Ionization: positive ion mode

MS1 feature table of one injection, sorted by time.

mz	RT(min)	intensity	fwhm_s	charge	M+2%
522.504	15.04	3.4e1	5	-	-
506.483	15.04	1.7e1	6	-	-
616.564	15.04	1.5e1	4	-	-
470.474	15.04	1.2e1	4	-	-
497.501	15.04	1.0e1	5	-	-
241.892	15.05	3.1e1	4	-	-
632.625	15.05	2.5e1	5	-	-
146.987	15.05	2.4e1	4	-	-
113.517	15.05	1.5e1	3	-	-
639.160	15.05	1.1e1	4	-	-
518.470	15.05	1.1e1	4	-	-
313.908	15.06	3.2e1	13	-	-
548.522	15.06	2.8e1	2	1	-
113.965	15.06	2.7e1	6	-	-
244.892	15.06	2.1e1	7	-	-
302.901	15.06	1.9e1	3	-	-
484.496	15.06	1.7e1	5	-	-
582.611	15.06	1.6e1	3	-	-
111.775	15.06	1.3e1	4	-	-
185.996	15.06	1.1e1	8	-	-
261.885	15.06	7.1e0	4	-	-
457.335	15.06	6.1e0	5	-	-
715.195	15.07	1.7e1	14	-	-
636.641	15.07	1.7e1	4	-	-
507.257	15.07	1.5e1	5	-	-
286.916	15.08	2.4e1	9	-	-
512.519	15.08	1.9e1	4	-	-
576.548	15.08	1.9e1	3	-	-
600.565	15.08	1.3e1	3	-	-
112.414	15.08	6.1e0	5	-	-
101.012	15.09	3.4e1	11	-	-
650.661	15.09	2.0e1	6	-	-
165.993	15.09	4.4e1	15	-	-
550.530	15.09	3.2e1	5	-	-
622.622	15.09	2.5e1	8	-	-
494.814	15.09	2.4e1	8	-	-
608.615	15.09	2.4e1	4	-	-
154.970	15.09	1.8e1	7	-	-
354.928	15.09	1.5e1	4	-	-
282.278	15.09	1.1e1	5	-	-
